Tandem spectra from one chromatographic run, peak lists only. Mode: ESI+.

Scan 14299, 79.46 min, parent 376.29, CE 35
mz,intensity
108.98,5
124.85,3
145.64,9
148.94,5
151.16,6
206.37,9
211.29,2
213.28,2
221.12,4
223.16,3
225.47,3
231.50,3
246.91,3
271.19,6
275.14,3
280.66,7
283.06,3
285.45,6
287.87,4
291.18,3
304.54,8
327.24,10
332.21,4
341.32,100
345.24,4
358.23,11
359.09,72
367.26,4

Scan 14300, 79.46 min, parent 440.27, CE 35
mz,intensity
141.21,14
142.57,32
159.76,13
164.88,20
230.09,28
297.94,33
377.17,41
386.45,6
404.77,100
422.06,53
423.32,11

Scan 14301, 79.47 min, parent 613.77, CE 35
mz,intensity
200.28,12
285.24,22
344.31,31
386.31,23
389.05,51
399.66,34
411.11,10
418.89,34
474.06,21
492.33,9
526.42,16
583.66,19
595.58,82
596.25,100

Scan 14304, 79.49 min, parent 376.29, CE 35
mz,intensity
126.02,5
129.08,5
134.97,15
151.00,19
253.25,22
280.43,30
304.92,17
317.19,8
320.18,17
326.44,11
327.18,16
341.33,100
357.35,25
359.12,76
366.43,36

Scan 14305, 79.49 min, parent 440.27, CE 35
mz,intensity
133.27,13
181.17,35
183.05,12
186.95,13
204.05,11
221.13,11
329.71,11
338.96,29
345.20,94
365.46,18
380.32,35
391.30,36
399.11,15
404.05,8
404.81,39
421.37,31
422.26,100
423.22,40

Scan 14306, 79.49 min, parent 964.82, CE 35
mz,intensity
951.47,100

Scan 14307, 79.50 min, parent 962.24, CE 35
mz,intensity
493.37,80
684.21,68
790.81,90
887.96,100

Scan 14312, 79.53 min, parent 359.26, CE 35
mz,intensity
135.13,8
141.11,4
150.95,7
157.04,5
169.18,5
183.10,6
193.02,8
197.16,6
205.22,6
207.40,6
210.93,4
224.72,4
235.15,11
251.19,13
252.23,17
257.20,8
265.25,5
275.24,17
282.07,7
289.00,4
293.10,8
311.09,9
316.56,10
324.46,5
325.18,4
341.28,24
342.28,100
343.26,5

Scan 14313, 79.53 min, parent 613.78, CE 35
mz,intensity
248.82,4
268.90,11
282.20,4
286.84,6
297.26,5
382.47,10
409.30,6
482.94,3
493.30,7
497.20,11
532.18,9
535.22,6
539.23,9
543.42,4
544.68,12
569.60,10
577.73,19
578.60,15
583.36,34
596.19,100
597.03,6
604.84,5

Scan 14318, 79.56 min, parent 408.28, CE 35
mz,intensity
125.12,7
142.99,13
162.97,12
169.09,11
177.04,10
183.23,22
197.05,8
210.67,35
213.44,18
237.18,10
251.38,14
263.30,9
265.25,8
289.97,7
302.38,8
309.31,27
323.35,40
337.47,10
341.51,54
357.27,11
359.49,7
362.47,19
366.97,14
372.69,62
373.39,17
388.87,17
390.35,100
391.19,7

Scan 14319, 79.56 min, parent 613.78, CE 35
mz,intensity
251.14,34
314.23,12
326.50,6
373.48,9
409.02,7
415.91,10
441.32,51
478.84,25
513.41,12
523.24,14
569.29,15
573.23,13
576.98,14
579.65,13
585.05,11
595.45,34
596.44,11
598.47,100

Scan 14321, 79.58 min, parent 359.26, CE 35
mz,intensity
149.28,1
161.07,1
181.17,1
203.56,1
211.03,2
219.08,2
229.03,1
247.15,2
251.20,19
265.27,9
282.14,1
299.93,1
301.18,2
305.13,1
315.38,7
323.27,4
339.19,1
341.26,100
351.25,1

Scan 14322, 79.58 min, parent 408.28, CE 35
mz,intensity
123.20,14
137.26,9
160.72,24
189.02,33
190.96,17
201.05,10
207.28,41
233.09,17
257.24,22
263.41,9
265.16,42
269.29,17
283.36,15
318.88,8
323.32,80
330.39,14
337.28,19
342.95,10
350.35,12
356.27,29
359.23,18
360.92,22
364.06,11
372.99,61
390.44,100
391.26,50
392.41,19
399.61,31

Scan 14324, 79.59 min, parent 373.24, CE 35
mz,intensity
160.90,4
163.22,3
185.21,8
190.86,3
198.02,4
201.20,5
209.18,3
225.19,5
229.32,8
233.48,6
239.11,8
252.94,4
261.27,4
265.21,10
279.25,23
281.26,12
283.30,100
284.37,18
295.11,4
326.40,7
327.44,5
331.82,5
337.31,6
341.38,3
354.72,9
355.34,53
356.31,9
364.23,8

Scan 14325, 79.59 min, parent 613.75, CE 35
mz,intensity
193.05,37
197.29,40
323.10,75
331.22,26
345.33,51
355.25,61
467.49,53
501.25,48
507.87,49
514.41,36
529.88,54
595.17,100
596.08,78
596.75,33

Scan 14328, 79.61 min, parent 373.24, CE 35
mz,intensity
152.97,9
154.88,5
156.83,14
181.24,6
183.04,7
185.27,10
187.31,5
197.05,12
201.14,7
203.02,11
217.12,7
229.07,7
241.33,9
243.22,12
253.13,5
279.29,24
281.22,19
282.17,9
283.27,100
284.20,23
306.47,5
310.41,5
314.98,10
326.84,10
337.53,13
355.13,95
355.91,16
357.04,9

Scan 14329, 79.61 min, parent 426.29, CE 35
mz,intensity
139.03,11
169.16,66
241.16,19
252.43,30
263.23,74
270.69,74
309.09,12
339.21,14
359.32,24
368.10,21
372.57,16
377.11,47
388.22,33
391.21,46
406.98,15
408.31,100
409.18,15
416.79,77
426.02,74

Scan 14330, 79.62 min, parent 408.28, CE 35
mz,intensity
122.89,33
147.20,18
199.09,10
211.10,20
215.23,30
232.80,11
265.42,69
281.50,7
299.08,16
312.16,23
323.46,85
340.33,18
341.39,28
348.10,19
359.20,14
363.17,100
366.40,24
390.22,58
390.98,22

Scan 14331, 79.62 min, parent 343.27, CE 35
mz,intensity
144.97,2
193.99,1
273.25,2
284.14,1
295.29,3
302.40,1
313.36,2
326.35,100
327.50,2

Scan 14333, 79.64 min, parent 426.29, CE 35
mz,intensity
222.11,64
297.32,25
349.99,26
377.24,13
391.38,25
408.04,100
409.32,42
417.45,60

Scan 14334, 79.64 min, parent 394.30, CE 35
mz,intensity
126.92,49
131.14,13
193.04,5
197.25,12
242.75,9
269.32,6
271.34,15
307.35,6
309.67,12
323.38,31
341.34,75
348.39,15
349.15,8
359.00,26
361.75,100
363.10,50
375.93,5
377.40,81
385.85,48

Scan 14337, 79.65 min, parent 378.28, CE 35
mz,intensity
108.69,8
123.12,11
126.84,6
133.07,17
137.10,12
141.00,12
144.75,22
151.41,8
169.29,17
183.39,20
187.39,12
192.07,10
193.18,13
208.95,36
225.35,7
248.00,19
279.42,16
283.15,12
288.78,51
326.38,16
333.22,14
337.17,11
343.27,56
360.21,100
360.93,67
361.77,10
368.74,24
370.00,39

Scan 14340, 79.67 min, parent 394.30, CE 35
mz,intensity
121.20,23
180.99,23
223.20,42
240.13,25
253.23,28
269.30,19
341.39,32
352.95,40
359.03,55
376.21,100
377.71,54
394.47,26

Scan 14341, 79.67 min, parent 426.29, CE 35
mz,intensity
131.00,10
139.12,7
153.13,3
167.03,7
177.34,9
196.95,2
214.96,6
217.02,8
221.27,6
238.05,6
259.13,3
270.12,8
281.37,6
296.28,5
308.11,4
313.46,7
323.42,3
339.45,3
353.32,7
372.47,2
380.60,21
382.55,3
394.98,12
395.82,9
403.23,12
408.10,100
409.29,23
411.32,16

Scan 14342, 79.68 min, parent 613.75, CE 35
mz,intensity
209.16,25
233.12,13
245.08,8
277.37,14
323.35,14
325.11,30
349.34,6
393.26,23
455.32,10
531.57,14
537.38,8
553.24,48
567.47,30
570.76,39
577.04,32
577.91,17
587.47,8
595.02,100
596.19,60
599.22,8
611.96,12

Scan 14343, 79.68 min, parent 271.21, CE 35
mz,intensity
76.88,2
101.02,2
120.96,2
129.05,9
142.81,4
147.06,2
151.41,3
155.11,3
157.07,8
160.95,2
165.12,2
171.05,10
175.02,4
182.95,3
186.80,2
189.10,5
193.12,10
196.94,2
201.22,2
211.03,3
224.79,4
225.47,3
235.14,3
241.64,4
243.33,2
251.46,2
253.12,100
253.75,5

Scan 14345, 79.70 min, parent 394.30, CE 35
mz,intensity
136.25,15
224.20,8
235.11,9
256.93,17
265.32,11
323.27,9
335.29,52
341.12,47
348.32,10
355.29,20
368.27,14
372.67,60
376.18,100
377.48,80

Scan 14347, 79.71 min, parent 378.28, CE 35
mz,intensity
106.84,13
117.08,6
119.23,8
120.75,6
125.05,6
129.31,6
139.03,13
145.10,5
154.03,20
172.87,4
203.32,8
206.30,11
215.15,20
216.61,23
220.13,10
227.14,5
253.32,19
288.48,4
290.96,13
300.97,6
320.33,10
329.23,7
337.24,14
342.93,17
345.43,6
360.15,100
361.01,60
369.37,45

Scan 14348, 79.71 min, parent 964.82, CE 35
mz,intensity
882.90,100

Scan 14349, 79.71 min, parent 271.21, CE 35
mz,intensity
107.17,1
109.09,1
118.38,1
128.89,7
130.91,3
143.10,3
146.83,2
155.12,1
157.06,3
171.00,1
173.44,2
175.16,4
185.04,2
192.93,5
227.24,2
229.96,4
235.29,3
253.22,100

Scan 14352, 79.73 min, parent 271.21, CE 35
mz,intensity
97.09,2
113.09,3
118.72,1
128.94,10
131.05,1
142.90,2
147.19,3
155.16,3
156.83,4
170.98,2
183.32,5
185.23,3
187.12,1
193.09,2
197.35,1
211.39,2
235.18,5
243.05,2
253.18,100
271.06,3

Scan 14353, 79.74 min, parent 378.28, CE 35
mz,intensity
133.07,26
134.70,18
139.99,8
141.19,32
144.03,8
144.84,46
163.03,12
173.46,17
175.22,13
176.77,21
191.09,26
198.34,33
215.29,23
218.95,9
223.33,15
237.14,8
240.87,14
250.29,14
251.38,30
253.25,22
281.99,8
291.28,16
306.08,13
320.18,14
328.95,26
343.50,42
360.20,100
360.93,8

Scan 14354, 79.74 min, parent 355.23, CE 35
mz,intensity
156.97,2
161.07,3
170.97,1
174.89,1
183.17,1
187.15,3
207.13,3
217.26,4
225.60,1
233.31,1
249.28,2
261.02,4
270.97,4
298.49,3
313.29,4
314.02,27
319.38,3
326.97,1
332.19,5
337.38,100

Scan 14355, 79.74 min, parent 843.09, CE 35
mz,intensity
464.09,43
556.60,68
724.71,90
789.67,100

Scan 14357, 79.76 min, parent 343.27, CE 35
mz,intensity
247.22,1
307.32,6
325.28,100

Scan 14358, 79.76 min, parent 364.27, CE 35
mz,intensity
113.11,23
115.16,8
127.28,8
139.18,20
141.92,12
149.26,12
154.02,7
155.13,9
157.23,17
163.07,8
165.19,7
169.20,11
172.74,9
182.99,7
199.12,7
219.20,8
277.31,14
308.08,12
315.06,12
316.63,13
329.05,54
335.48,7
336.35,11
346.12,100
347.01,41
349.90,18
354.90,27
355.54,16

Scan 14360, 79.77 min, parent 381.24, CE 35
mz,intensity
118.02,3
130.89,2
171.18,2
179.28,3
193.16,2
201.13,4
205.48,3
264.03,2
267.13,5
270.35,2
275.27,2
279.27,5
284.21,3
293.10,2
311.46,2
320.94,6
321.80,5
323.22,5
327.28,5
328.14,2
329.30,2
333.39,2
336.91,3
340.26,7
345.33,2
346.40,2
349.44,4
363.24,100

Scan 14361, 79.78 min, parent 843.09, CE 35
mz,intensity
626.47,100
739.08,48

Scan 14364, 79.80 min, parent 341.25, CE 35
mz,intensity
121.09,3
123.08,5
142.90,4
144.91,1
157.01,5
169.11,1
191.23,3
211.27,3
217.08,4
233.30,1
247.31,4
294.96,1
305.26,4
309.66,1
313.41,2
323.35,100

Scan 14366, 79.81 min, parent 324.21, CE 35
mz,intensity
212.16,3
268.24,100

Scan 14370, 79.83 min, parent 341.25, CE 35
mz,intensity
134.99,2
143.10,1
146.97,2
156.87,1
161.18,1
217.16,1
231.09,1
245.27,2
247.24,5
258.85,1
266.97,1
281.35,1
305.28,1
323.29,100
341.20,2

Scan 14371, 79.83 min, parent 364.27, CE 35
mz,intensity
105.25,9
110.93,35
115.03,26
119.34,19
122.87,27
124.85,45
127.06,52
133.93,41
165.25,30
175.30,40
189.13,16
199.32,9
208.37,10
211.43,29
219.20,11
248.14,46
290.18,41
293.45,7
295.02,32
323.34,16
328.53,49
332.59,19
333.26,51
340.98,11
346.18,95
347.10,33
355.31,100

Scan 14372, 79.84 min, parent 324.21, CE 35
mz,intensity
212.17,3
236.03,1
268.24,100
306.21,1
308.20,1

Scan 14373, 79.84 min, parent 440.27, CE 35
mz,intensity
147.19,8
185.67,14
191.22,24
237.37,24
245.42,42
250.99,15
277.44,18
294.82,21
310.31,15
339.35,28
342.20,24
353.56,16
386.32,21
387.26,26
398.91,14
399.65,54
404.54,18
422.11,100
423.10,21
428.06,30

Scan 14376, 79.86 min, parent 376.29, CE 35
mz,intensity
133.02,9
151.06,20
190.93,3
202.08,13
213.43,12
229.11,4
241.33,4
245.15,8
249.32,7
256.78,4
267.28,16
272.45,9
298.23,4
299.29,11
302.36,13
305.55,11
309.31,9
316.07,7
317.98,5
322.05,6
323.33,13
327.16,12
339.25,5
341.29,50
344.91,7
357.80,36
359.10,100
367.82,5

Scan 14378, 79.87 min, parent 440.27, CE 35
mz,intensity
161.24,4
164.92,10
179.03,7
201.25,30
228.23,14
229.17,8
231.45,4
255.20,7
267.42,9
277.33,3
300.73,11
302.33,7
304.85,25
319.36,8
330.92,7
357.44,14
371.19,4
384.12,25
390.38,14
391.27,22
395.95,9
399.09,19
403.31,6
409.31,15
421.78,84
422.56,100
423.42,24

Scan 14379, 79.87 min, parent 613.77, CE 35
mz,intensity
219.98,8
313.26,4
314.23,9
327.15,19
441.35,35
469.38,6
472.31,7
490.27,18
492.44,40
513.10,5
529.72,9
531.05,17
533.98,12
540.85,21
569.24,10
577.09,7
585.18,27
595.23,54
595.91,100
596.82,16
599.97,5

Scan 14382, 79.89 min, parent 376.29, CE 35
mz,intensity
114.64,4
126.90,9
136.86,5
151.03,22
191.99,2
199.99,2
205.30,3
209.92,6
217.24,7
225.07,4
231.30,3
248.90,7
257.02,5
260.22,7
282.63,2
284.88,5
313.06,2
318.26,2
327.12,18
329.99,5
331.53,3
333.09,2
334.88,6
335.77,2
341.16,100
345.18,18
358.47,45
359.23,32

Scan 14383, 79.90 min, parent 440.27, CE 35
mz,intensity
130.75,16
165.12,9
198.93,7
223.17,12
241.19,41
253.21,8
267.16,10
280.24,45
353.39,22
386.35,8
394.53,22
395.61,8
405.00,29
422.28,100
423.49,12

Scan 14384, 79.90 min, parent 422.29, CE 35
mz,intensity
169.05,11
175.19,16
183.16,14
188.16,8
199.05,14
225.13,12
233.08,17
239.51,8
241.12,11
258.95,10
261.37,17
265.22,100
279.28,13
281.21,20
284.67,19
297.28,8
302.17,14
305.71,12
309.20,9
323.28,16
337.32,29
355.37,26
372.75,22
387.00,66
390.99,20
400.80,9
404.17,75
405.24,62

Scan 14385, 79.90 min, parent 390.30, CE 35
mz,intensity
154.19,1
191.12,2
224.53,2
247.24,2
304.32,2
323.23,4
337.29,2
341.36,100
343.92,3
347.47,1
354.89,10
355.52,1
357.35,1
359.19,14
372.34,4
373.09,3

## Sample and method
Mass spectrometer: LTQ-FT (Thermo Fisher Scientific)
Sample: blank injection
Data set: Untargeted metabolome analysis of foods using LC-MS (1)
